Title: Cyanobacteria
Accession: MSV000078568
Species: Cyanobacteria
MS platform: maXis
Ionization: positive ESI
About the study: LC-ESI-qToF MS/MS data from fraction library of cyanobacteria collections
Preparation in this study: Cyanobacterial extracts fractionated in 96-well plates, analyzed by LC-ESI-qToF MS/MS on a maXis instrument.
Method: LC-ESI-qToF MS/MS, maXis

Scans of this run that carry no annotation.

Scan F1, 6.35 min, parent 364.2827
[364.2802] 100
[193.1434] 65
[262.1772] 41
[346.2662] 34
[247.1253] 20
[265.1411] 19
[208.1279] 17
[248.1614] 17
[324.1624] 15
[226.9539] 15
[349.2759] 15
[362.2636] 15
[180.0801] 14
[361.1365] 13
[54.9201] 13
[163.1159] 13
[194.1466] 12
[165.0330] 12
[225.0868] 12
[178.1278] 11
[222.1448] 11
[242.1957] 11
[209.1383] 11
[234.1488] 11
[122.0644] 11
[218.1663] 11
[307.0724] 11
[327.2010] 11
[203.0626] 10
[210.1251] 10
[281.1525] 10
[293.1649] 10
[347.2689] 10
[323.1241] 10
[333.1788] 10
[194.0831] 10

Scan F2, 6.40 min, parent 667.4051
[345.2033] 100
[667.4036] 30
[347.2169] 27
[346.2065] 24
[346.2677] 20
[375.2500] 15
[347.2687] 11
[301.1550] 10
[121.1009] 9
[665.3861] 9
[462.3356] 8
[376.2613] 8
[221.9449] 8
[180.8475] 8
[615.2844] 8
[194.1525] 7
[306.1420] 7
[344.2549] 7
[377.2519] 7
[337.8890] 7
[188.9303] 7
[477.3169] 7
[195.1132] 7
[207.0869] 7
[265.1391] 7
[324.1805] 7
[327.1075] 7
[476.2612] 7
[350.3449] 6
[375.3276] 6
[549.3221] 6
[587.0281] 6
[216.1365] 6
[314.1718] 6
[503.3444] 6
[193.1555] 6

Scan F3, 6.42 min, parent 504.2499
[504.2492] 100
[485.3364] 18
[428.1916] 13
[211.1306] 13
[445.6964] 12
[468.1228] 12
[197.0336] 12
[95.0874] 10
[372.9453] 10
[200.0960] 10
[171.0609] 10
[499.5595] 10
[149.0613] 9
[216.0519] 9
[465.3410] 9
[490.3587] 9
[461.3098] 9
[271.1522] 9
[381.2272] 9
[421.2228] 9
[218.1280] 8
[231.1409] 8
[437.2373] 8
[446.7014] 8
[199.0922] 8
[210.1076] 8
[230.1164] 8
[243.0889] 8
[461.1597] 8
[219.0962] 8
[319.1196] 8
[391.8267] 8
[501.2245] 8
[309.1865] 8
[371.1640] 8
[392.2365] 8

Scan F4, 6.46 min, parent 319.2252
[319.2220] 100
[317.2086] 21
[299.1446] 9
[115.0761] 9
[317.1275] 9
[195.0825] 9
[285.1107] 9
[133.1038] 8
[105.0687] 8
[171.1167] 8
[203.1078] 8
[220.1014] 8
[151.0087] 8
[273.1838] 8
[162.9684] 7
[277.0760] 7
[303.2451] 6
[131.0818] 6
[219.1428] 6
[229.0032] 6
[291.1916] 6
[316.2244] 6
[209.9981] 6
[235.1364] 6

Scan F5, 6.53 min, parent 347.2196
[347.2188] 100
[345.2058] 14
[309.2808] 5
[268.8628] 4
[325.1417] 4
[273.1975] 4
[80.0851] 4
[209.0506] 4
[260.7888] 4
[267.1880] 4
[285.2657] 4
[345.1494] 4
[332.7470] 3
[267.0937] 3
[330.2793] 3
[235.1307] 3
[272.2969] 3
[308.1862] 3
[150.9014] 3
[204.0850] 3
[156.8932] 3
[270.3147] 3
[283.2591] 3
[109.1012] 3

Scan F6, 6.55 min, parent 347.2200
[347.2187] 100
[345.2019] 8
[297.1895] 4
[345.1502] 3
[217.1530] 3
[263.1272] 3
[129.0867] 3
[267.2627] 3
[309.9810] 3
[341.1491] 3
[285.1277] 3
[133.0695] 3
[184.1248] 3
[249.1551] 3
[317.2022] 2
[327.6837] 2
[145.1028] 2
[335.1779] 2
[305.2060] 2
[325.1810] 2
[264.1290] 2
[267.1456] 2
[329.2447] 2
[264.8994] 2
[236.1553] 2
[328.2423] 2
[237.9281] 2
[164.0221] 2
[236.9008] 2
[294.1096] 2
[309.2316] 2
[303.1907] 2

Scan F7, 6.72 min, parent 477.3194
[477.3189] 100
[475.2981] 9
[328.8022] 7
[307.2545] 7
[319.6961] 7
[367.3248] 7
[474.3379] 7
[180.8131] 7
[194.1640] 7
[292.1680] 6
[394.1767] 6
[247.2086] 6
[223.1597] 6
[353.1414] 6
[430.2866] 6
[421.1950] 6
[211.1424] 6
[441.3046] 6
[264.1134] 6
[348.2293] 6
[155.1756] 6
[307.1429] 6
[318.2743] 6
[438.2037] 6
[459.2692] 6
[475.1770] 6
[194.9413] 5
[196.9583] 5
[253.2285] 5
[225.1143] 5
[284.1210] 5
[235.2074] 5
[355.0852] 5
[367.2714] 5
[475.7195] 5
[319.7673] 5

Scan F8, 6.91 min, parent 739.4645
[739.4606] 100
[612.3599] 27
[613.3642] 12
[614.3660] 3
[234.1103] 2
[274.1385] 2
[383.2262] 2
[625.3980] 2
[347.2210] 2
[515.3083] 1
[627.3814] 1
[626.3924] 1
[288.1557] 1
[252.1240] 1
[516.3044] 1
[504.2649] 1
[351.7209] 1
[361.2083] 1
[688.4048] 1
[235.1158] 1
[615.3730] 1
[205.1382] 1
[579.0892] 1
[149.0562] 1
[247.1361] 1
[539.2899] 1
[223.1473] 1
[206.1514] 1
[374.6955] 1
[402.2373] 1
[615.4571] 1
[168.1001] 1
[613.0320] 1
[633.2047] 1
[233.1115] 1
[260.1141] 1

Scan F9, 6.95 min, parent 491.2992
[491.2986] 100
[293.1750] 11
[110.0360] 5
[379.1719] 5
[378.2100] 4
[397.1036] 4
[465.2894] 4
[183.1110] 4
[397.7741] 4
[427.0968] 4
[211.2016] 4
[352.2179] 4
[184.0710] 4
[254.2166] 4
[341.2250] 4
[342.1722] 4
[345.0239] 4
[125.0272] 4
[128.0601] 4
[153.0950] 4
[162.1010] 4
[348.9313] 4
[362.0416] 4
[489.2983] 4
[153.0468] 3
[293.2028] 3
[489.3484] 3
[312.1119] 3
[396.4257] 3
[419.2019] 3
[267.1004] 3
[151.1436] 3
[289.0803] 3
[257.0981] 3
[297.2310] 3
[165.0537] 3

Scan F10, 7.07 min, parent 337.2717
[337.2723] 100
[319.2550] 10
[286.0097] 10
[161.1246] 8
[307.2301] 7
[309.1837] 7
[317.2135] 7
[319.1554] 7
[213.1105] 7
[181.0540] 7
[298.2856] 7
[156.1390] 7
[223.1299] 7
[205.1244] 7
[244.1391] 7
[273.1848] 7
[111.0432] 7
[253.0346] 6
[199.1570] 6
[282.1552] 6
[335.2202] 6
[237.2231] 6
[258.2822] 5

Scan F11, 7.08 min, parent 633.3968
[329.2087] 100
[633.3988] 23
[475.3115] 17
[330.2126] 15
[589.3607] 11
[374.1803] 10
[588.3686] 10
[340.7198] 9
[434.7858] 8
[501.1848] 8
[556.7339] 8
[465.2640] 8
[362.9323] 8
[301.1868] 7
[372.2809] 7
[450.2590] 7
[545.2790] 7
[268.1751] 7
[229.0761] 7
[401.2672] 7
[179.1071] 7
[191.1007] 7
[235.2043] 7
[391.3032] 7
[191.1392] 7
[321.2388] 7
[329.1414] 7
[161.0564] 7
[173.0936] 7
[253.2218] 7
[499.2530] 7
[551.3701] 7
[304.0430] 6
[319.1519] 6
[503.4240] 6
[207.1732] 6

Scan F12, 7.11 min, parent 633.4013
[329.2100] 100
[330.2097] 29
[435.2689] 15
[365.2312] 14
[633.4058] 13
[631.3831] 12
[589.3678] 10
[529.3458] 10
[403.2950] 9
[444.7395] 9
[235.1127] 9
[307.1778] 8
[614.3283] 8
[139.0495] 8
[436.1189] 8
[616.3821] 8
[196.0181] 8
[362.9264] 7
[467.4043] 7
[604.4680] 7
[143.0844] 7
[408.2661] 7
[478.1055] 7
[242.1312] 7
[263.1213] 7
[293.1485] 7
[317.2037] 7
[347.1790] 7
[615.3696] 7
[431.8733] 7
[489.2095] 7
[477.3312] 7
[231.0957] 7
[575.3657] 7
[361.2319] 6
[450.2801] 6

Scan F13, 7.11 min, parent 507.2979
[507.2925] 100
[237.1477] 9
[235.0921] 9
[287.1617] 7
[174.7866] 7
[193.1199] 6
[103.1299] 6
[140.0675] 6
[289.0873] 6
[505.3192] 5
[396.1685] 5
[214.1140] 5
[309.2427] 5
[291.1517] 5
[149.0954] 5
[305.9338] 5
[311.1847] 5
[333.2442] 5
[165.1280] 5
[217.2092] 5
[258.1956] 5
[185.0450] 4
[305.1476] 4
[504.2995] 4
[204.1109] 4
[392.8677] 4
[401.1794] 4
[434.3004] 4
[463.1896] 4
[463.2229] 4
[109.0993] 4
[219.0551] 4
[234.0824] 4
[241.0733] 4
[296.8677] 4
[431.2820] 4

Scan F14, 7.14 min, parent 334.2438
[334.2447] 100
[320.3070] 31
[301.2148] 30
[147.1260] 19
[83.0325] 18
[301.2837] 18
[328.1702] 17
[274.2411] 16
[221.2338] 15
[273.2532] 15
[206.7977] 15
[302.2143] 15
[162.0983] 14
[289.7502] 14
[95.0853] 14
[316.0654] 14
[332.2242] 13
[123.0780] 13
[317.2915] 13
[114.0898] 13
[237.0724] 12
[268.2636] 12
[290.1908] 12
[123.1177] 12
[133.0970] 12
[323.2137] 12
[111.1164] 12
[193.1886] 12
[211.0985] 12
[319.2971] 12
[135.1137] 11
[165.1251] 11
[286.8913] 11
[302.2958] 11
[315.9451] 11

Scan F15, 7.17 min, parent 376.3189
[376.3174] 100
[374.2316] 7
[292.1745] 6
[319.2049] 6
[354.0317] 6
[144.0644] 6
[336.6832] 6
[356.1920] 6
[171.1378] 5
[309.1549] 5
[110.9718] 5
[141.1246] 4
[280.1294] 4
[115.0956] 4
[213.0929] 4
[295.1964] 4
[327.1798] 4
[359.2447] 4
[234.1370] 4
[324.0268] 4
[373.2326] 3

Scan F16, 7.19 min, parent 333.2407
[333.2396] 100
[319.2994] 13
[301.2129] 12
[301.2897] 12
[331.2247] 5
[198.1891] 4
[291.1686] 4
[207.2047] 4
[95.0872] 4
[226.2114] 3
[224.1180] 3
[265.1266] 3
[290.1575] 3
[244.0457] 3
[168.0950] 2
[192.0538] 2
[291.1992] 2
[292.8896] 2
[111.1170] 2
[114.0879] 2
[281.7942] 2
[331.1890] 2
[137.1294] 2
[225.2157] 2
[295.2357] 2
[240.2365] 2
[100.0767] 2
[147.0490] 2
[211.1163] 2
[251.0692] 2
[256.0733] 2
[289.1312] 2
[331.1031] 2
[155.1433] 2
[217.1915] 2
[223.1685] 2

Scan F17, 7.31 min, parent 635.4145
[635.4122] 100
[477.3166] 37
[531.3676] 27
[532.3679] 20
[279.1923] 16
[601.4072] 14
[617.4071] 12
[590.3716] 12
[365.2284] 11
[478.3213] 10
[225.0771] 10
[602.4092] 9
[465.3136] 8
[571.3702] 8
[589.3691] 7
[293.2029] 7
[548.3713] 7
[436.3092] 7
[275.1973] 7
[619.4043] 6
[459.3040] 6
[437.3247] 6
[618.4081] 6
[332.1946] 6
[192.1476] 6
[352.2222] 5
[457.3252] 5
[367.2103] 5
[435.3145] 5
[435.2521] 5
[149.1003] 5
[421.2942] 5
[530.3575] 5
[566.3704] 5
[384.2113] 5
[479.3168] 5

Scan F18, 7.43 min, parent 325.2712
[325.2716] 100
[105.0731] 11
[124.9888] 9
[210.1342] 9
[162.1366] 9
[286.3090] 9
[289.1887] 9
[165.1279] 9
[96.0856] 8
[162.0023] 8
[323.2894] 8
[133.0973] 8
[156.9582] 8
[193.0590] 8
[217.2003] 8
[281.1164] 8
[135.1162] 7
[291.2093] 7
[306.1948] 7
[309.1726] 7
[223.0526] 7
[241.0793] 7

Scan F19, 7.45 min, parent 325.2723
[325.2712] 100
[301.2211] 13
[285.2777] 11
[241.0733] 8
[181.0112] 8
[287.3271] 8
[126.0256] 7
[243.1109] 7
[176.9615] 7
[191.1173] 7
[193.1670] 7
[244.0458] 7
[322.7638] 7
[211.0643] 6
[247.0741] 6
[228.2395] 6
[266.2557] 6
[290.9243] 6
[178.0885] 6
[267.1983] 6
[286.3058] 6
[307.1813] 6
[318.2814] 6
[277.2160] 6
[301.2796] 6
[315.1752] 6
[309.1707] 6
[323.1894] 6
[227.1674] 6
[143.1249] 5
[250.1399] 5
[256.8958] 5
[277.1001] 5
[296.2645] 5
[267.2731] 5
[271.1590] 5

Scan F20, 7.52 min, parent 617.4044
[617.4025] 100
[279.1909] 16
[331.2239] 14
[477.3161] 14
[615.3843] 11
[600.4008] 10
[478.3212] 10
[599.3816] 10
[223.1328] 9
[422.2900] 8
[392.3141] 8
[513.3586] 7
[375.2996] 7
[293.1995] 7
[235.2102] 7
[531.3590] 6
[237.1555] 6
[189.1221] 6
[460.3059] 6
[501.3518] 6
[571.3615] 6
[333.2244] 6
[221.0862] 5
[251.1557] 5
[323.1891] 5
[337.2094] 5
[290.1845] 5
[469.2991] 5
[136.1174] 5
[166.0581] 5
[307.1636] 5
[615.3530] 5
[393.3134] 5
[505.2964] 5
[393.1555] 5
[525.3414] 5

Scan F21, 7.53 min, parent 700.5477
[392.3085] 100
[331.2262] 45
[262.1772] 35
[393.3180] 32
[263.1841] 17
[332.2307] 13
[374.3013] 13
[391.2442] 8
[394.2804] 8
[394.3217] 8
[164.0682] 7
[504.2277] 6
[340.1505] 6
[423.1698] 6
[167.0670] 6
[211.1335] 6
[294.1578] 6
[683.3917] 6
[361.2582] 6
[600.4180] 6
[379.1899] 5
[390.2604] 5
[394.2078] 5
[145.1030] 5
[265.7036] 5
[349.1991] 5
[422.1673] 5
[445.2263] 5
[523.4545] 5
[514.2473] 5
[560.3694] 5
[570.3066] 5
[584.0432] 5
[289.1785] 5
[308.2598] 5
[393.2068] 5

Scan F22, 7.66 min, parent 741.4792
[741.4769] 100
[614.3749] 27
[615.3803] 23
[374.3112] 7
[739.4210] 7
[692.9567] 5
[309.1167] 5
[375.2513] 5
[246.1614] 4
[156.8884] 4
[361.1033] 4
[481.4141] 4
[484.2830] 4
[518.3252] 4
[488.2327] 4
[345.2016] 4
[276.1640] 4
[438.7412] 4
[265.1429] 4
[377.2510] 4
[172.0974] 4
[331.1049] 4
[103.0389] 4
[147.9966] 4
[504.2601] 4
[662.9445] 4
[736.3718] 4
[168.1028] 3
[226.9514] 3
[377.1698] 3
[497.2449] 3
[589.6071] 3
[616.3843] 3
[587.3332] 3
[603.2551] 3
[648.3903] 3

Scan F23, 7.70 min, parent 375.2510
[375.2492] 100
[220.1904] 3
[194.1167] 3
[111.0830] 3
[244.0673] 3
[297.2070] 3
[331.2242] 3
[232.9812] 3
[343.0747] 3
[331.8511] 3
[304.3031] 2
[277.1822] 2
[311.1703] 2
[328.1958] 2
[365.7736] 2
[284.2751] 2
[288.9179] 2
[158.8312] 2
[373.2720] 2
[346.1412] 2
[262.9855] 2
[278.1709] 2

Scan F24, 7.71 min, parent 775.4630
[775.4628] 100
[648.3610] 32
[649.3653] 14
[395.0756] 12
[520.2582] 12
[149.1026] 11
[226.9422] 11
[691.4586] 11
[276.1573] 11
[772.4617] 11
[91.0556] 11
[551.3228] 11
[439.9005] 10
[755.4167] 10
[365.1610] 10
[513.3495] 10
[403.1547] 10
[583.3987] 10
[613.2923] 10
[462.2977] 10
[332.2319] 9
[351.1393] 9
[538.2282] 9
[771.7610] 9
[331.2350] 9
[362.2120] 9
[586.3492] 9
[707.3219] 9
[773.3972] 9
[177.0592] 9
[314.2039] 9
[661.3983] 9
[577.0754] 9
[445.2891] 8
[605.5493] 8
[759.0312] 8

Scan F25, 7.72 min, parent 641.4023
[331.2231] 100
[332.2260] 35
[639.4026] 25
[220.9323] 14
[333.2298] 13
[602.2871] 11
[641.4011] 10
[195.1357] 10
[358.8374] 9
[309.1725] 9
[235.2010] 9
[237.2259] 9
[302.2097] 9
[497.3022] 9
[295.2203] 9
[261.1845] 8
[626.3182] 8
[160.1205] 8
[295.1143] 8
[334.1755] 8
[425.3136] 8
[316.1897] 8
[317.1849] 8
[337.2057] 8
[166.9178] 8
[243.9430] 8
[259.1685] 8
[300.1581] 8
[183.1029] 7
[601.4180] 7
[203.1395] 7
[215.1402] 7
[317.1246] 7
[519.3779] 7
[520.3444] 7
[338.8852] 7

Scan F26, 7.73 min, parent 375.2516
[375.2514] 100
[345.2200] 7
[173.0595] 6
[141.0538] 6
[137.0571] 5
[316.7421] 5
[281.1564] 5
[356.0720] 4
[195.0718] 4
[373.2190] 4
[123.1091] 4
[249.1429] 4
[261.0785] 4
[373.2567] 4
[129.9862] 4
[293.1654] 4
[183.2107] 4
[355.0587] 4
[368.1031] 4

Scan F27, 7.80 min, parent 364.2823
[364.2818] 100
[286.3135] 7
[226.9516] 5
[347.3016] 5
[335.1881] 4
[240.2737] 4
[250.0802] 4
[362.1937] 4
[344.2004] 4
[361.2321] 3
[156.1441] 3
[133.0630] 3
[158.9659] 3
[344.3445] 3
[362.3072] 3
[323.2360] 3
[362.6898] 3
[310.0799] 3
[165.9834] 3
[283.2864] 3
[149.1295] 3
[288.1678] 3
[362.0875] 3
[200.9925] 3
[251.0935] 3
[242.2769] 3
[305.9896] 3
[345.2092] 3
[347.1978] 3
[192.1532] 3
[304.2688] 3
[315.2843] 3
[362.2322] 2

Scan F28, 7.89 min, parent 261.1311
[261.1299] 100
[258.2751] 18
[172.1311] 11
[110.0825] 10
[175.0601] 10
[259.2740] 10
[240.2392] 10
[194.0916] 9
[193.9807] 9
[128.9534] 9
[243.2004] 8
[174.1107] 8
[197.9787] 8
[145.8999] 7
[219.1077] 7
[90.0008] 7
[135.0466] 7
[259.1103] 5

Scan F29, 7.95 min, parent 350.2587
[239.2306] 100
[100.0785] 56
[215.1021] 56
[331.3435] 56
[295.2030] 55
[335.3004] 55
[243.0608] 52
[260.1496] 51
[221.1896] 49
[339.1745] 48
[119.0859] 46
[179.1814] 46
[249.1426] 46
[310.2790] 46
[187.2191] 45
[80.0619] 44
[276.1264] 44
[348.1841] 44
[291.1581] 43
[276.2091] 42
[303.8655] 42
[178.1253] 41
[229.0577] 41
[272.2936] 41
[314.2037] 41
[235.1398] 40
[259.2356] 40
[240.2331] 38
[318.2879] 38
[331.2806] 38
[313.2704] 27

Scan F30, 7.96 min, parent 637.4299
[637.4276] 100
[477.3169] 13
[635.4057] 8
[635.4681] 8
[478.3232] 8
[365.2312] 7
[479.3261] 6
[279.1875] 6
[492.3319] 6
[491.3331] 6
[333.1987] 5
[331.2193] 5
[475.3399] 5
[505.3409] 5
[465.3189] 4
[549.3351] 4
[362.9279] 4
[275.1927] 3
[305.9091] 3
[147.0417] 3
[417.3151] 3
[145.0982] 3
[153.0778] 3
[227.0322] 3
[603.4224] 3
[415.2280] 3
[354.2003] 3
[476.2748] 3
[597.6657] 3
[139.0400] 3
[445.2995] 3
[586.4311] 3
[414.8665] 3
[461.3268] 3
[478.0529] 3
[560.2656] 3

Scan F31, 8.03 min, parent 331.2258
[331.2237] 100
[276.1134] 8
[329.1949] 8
[248.1513] 8
[213.0379] 7
[302.7015] 7
[329.2195] 7
[275.1917] 6
[262.0474] 6
[265.1688] 6
[177.0276] 6
[278.1711] 6
[243.1574] 6
[239.2320] 5
[270.1636] 5
[323.0820] 5
[205.1102] 5
[285.6931] 5
[287.2157] 5
[109.1043] 5
[310.3203] 5
[244.1515] 5
[288.1237] 4
[304.3728] 4
[209.0106] 4
[275.2743] 4
[313.2722] 4
[292.2631] 3

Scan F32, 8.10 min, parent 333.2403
[333.2402] 100
[214.1371] 10
[331.1574] 10
[331.2174] 10
[260.8372] 9
[147.1189] 8
[261.0815] 8
[285.2254] 8
[266.1352] 8
[177.1228] 8
[235.1338] 8
[217.0887] 7
[251.0974] 7
[149.1001] 7
[252.1265] 7
[265.1037] 6
[235.2040] 6
[254.2451] 6
[290.1742] 6
[293.0869] 6
[331.2893] 6
[205.1185] 6
[307.9034] 6
[250.0798] 6

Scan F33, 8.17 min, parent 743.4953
[743.4927] 100
[616.4001] 25
[617.3837] 11
[234.1088] 9
[438.3408] 7
[621.1342] 6
[741.4577] 6
[313.2663] 6
[468.8723] 5
[673.7953] 5
[439.3414] 5
[184.0737] 5
[412.2849] 5
[429.0569] 5
[416.1694] 5
[226.9551] 5
[288.9145] 5
[329.3037] 5
[495.3381] 5
[565.2560] 5
[572.4188] 5
[587.3713] 5
[616.7310] 5
[672.5405] 5
[471.9544] 5
[490.1164] 5
[522.3530] 5
[738.9605] 5
[207.1244] 4
[227.1372] 4
[240.1346] 4
[491.2317] 4
[674.1879] 4
[579.6649] 4
[724.5646] 4
[236.1573] 4

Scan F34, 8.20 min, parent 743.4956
[743.4921] 100
[616.3922] 45
[617.3955] 25
[618.3882] 6
[630.4078] 6
[629.4300] 6
[405.2672] 4
[395.2457] 3
[181.1235] 3
[445.2765] 3
[519.3347] 3
[613.6669] 3
[387.2662] 3
[676.8725] 3
[430.1087] 3
[275.1981] 2
[278.1635] 2
[375.2433] 2
[661.1465] 2
[279.1776] 2
[367.2786] 2
[619.3943] 2
[739.3554] 2
[271.1456] 2
[440.2136] 2
[504.2439] 2
[676.8000] 2
[207.0585] 2
[252.1234] 2
[339.0391] 2
[723.5656] 2
[616.4620] 2
[252.0191] 2
[301.0414] 2
[659.4385] 2
[733.3176] 2

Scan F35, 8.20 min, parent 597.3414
[597.3367] 100
[595.3833] 22
[158.9642] 10
[546.4270] 10
[584.4664] 10
[583.4612] 10
[579.4269] 9
[197.1593] 9
[388.2538] 8
[409.1590] 8
[444.3699] 8
[294.2090] 8
[155.1085] 8
[275.0862] 8
[276.0902] 8
[345.2790] 8
[582.4665] 8
[89.9423] 8
[259.1140] 8
[293.2151] 8
[177.1069] 7
[191.1748] 7
[243.2099] 7
[519.3870] 7
[405.1752] 7
[186.9660] 7
[291.1949] 7
[325.1993] 7
[328.2283] 7
[358.2043] 7
[301.1381] 7
[367.1337] 7
[455.1876] 7
[123.1157] 7
[193.1225] 7
[309.2079] 7

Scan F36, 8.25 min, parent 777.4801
[777.4767] 100
[650.3746] 47
[651.3815] 15
[774.4391] 10
[775.4357] 8
[677.7735] 8
[420.2147] 8
[387.2778] 7
[237.0205] 7
[652.3818] 7
[741.3967] 7
[423.2064] 6
[564.3004] 6
[634.7587] 6
[423.8330] 6
[475.8491] 6
[531.5172] 6
[524.3470] 6
[278.1659] 6
[773.3539] 6
[369.3104] 6
[385.1311] 6
[574.2913] 6
[226.9571] 6
[395.1862] 6
[759.4696] 6
[775.3754] 6
[358.2268] 5
[538.8469] 5
[665.3492] 5
[179.0909] 5
[731.4000] 5
[276.0901] 5
[486.8743] 5
[625.7951] 5
[731.3300] 5

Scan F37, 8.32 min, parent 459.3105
[459.3071] 100
[457.3340] 15
[265.1039] 8
[138.1076] 8
[137.1294] 8
[202.1140] 7
[456.2925] 7
[158.9643] 7
[226.2144] 7
[154.1237] 7
[362.1137] 7
[253.2118] 6
[140.1523] 6
[217.1973] 6
[157.1004] 6
[423.2722] 6
[299.1523] 6
[361.2394] 6
[188.0071] 6
[219.0432] 6
[332.3409] 6
[244.1358] 6
[291.6816] 6
[437.2791] 6
[391.0590] 6
[197.1031] 5
[264.1488] 5
[337.1108] 5
[425.7325] 5
[190.8091] 5
[388.6816] 5
[247.1271] 5
[358.0350] 5
[393.2780] 5

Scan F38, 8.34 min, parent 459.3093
[459.3076] 100
[235.2071] 6
[378.1557] 6
[205.1131] 6
[221.0625] 6
[192.9953] 6
[223.0019] 6
[135.0514] 6
[207.0785] 6
[159.1148] 5
[323.9802] 5
[207.1011] 5
[279.9096] 5
[294.1919] 5
[166.1780] 5
[339.1857] 5
[438.1824] 5
[134.1048] 5
[415.7594] 5
[324.8943] 5
[250.0861] 4
[283.9296] 4
[357.8315] 4
[265.9632] 4
[325.8349] 4
[457.3543] 4
[261.1266] 4
[380.8309] 4
[457.2744] 4

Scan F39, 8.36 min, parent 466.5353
[466.5331] 100
[136.0847] 13
[306.1874] 11
[241.2459] 9
[331.2130] 9
[262.9207] 8
[141.0678] 8
[239.9583] 8
[362.0905] 8
[312.0800] 8
[289.1680] 8
[447.2774] 8
[463.7890] 8
[154.1185] 8
[197.0585] 8
[293.2264] 8
[442.8563] 8
[234.8774] 7
[313.2484] 7
[464.3172] 7
[357.2103] 7
[373.2101] 7
[241.1656] 7
[242.2857] 7
[384.3224] 7
[464.3536] 7
[137.0849] 6
[365.2596] 6
[140.9189] 6
[329.0253] 6
[225.0810] 6
[253.2178] 6
[463.3007] 5

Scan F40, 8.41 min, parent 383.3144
[383.3123] 100
[218.1955] 11
[251.9685] 10
[159.1147] 8
[111.1228] 8
[110.9550] 8
[325.2207] 8
[256.1781] 7
[305.2480] 7
[304.2543] 7
[327.6911] 7
[335.3296] 7
[355.1709] 6
[244.0081] 6
[244.2165] 6
[245.2283] 6
[169.9811] 6
[307.1703] 6
[224.1952] 5
[368.2135] 5
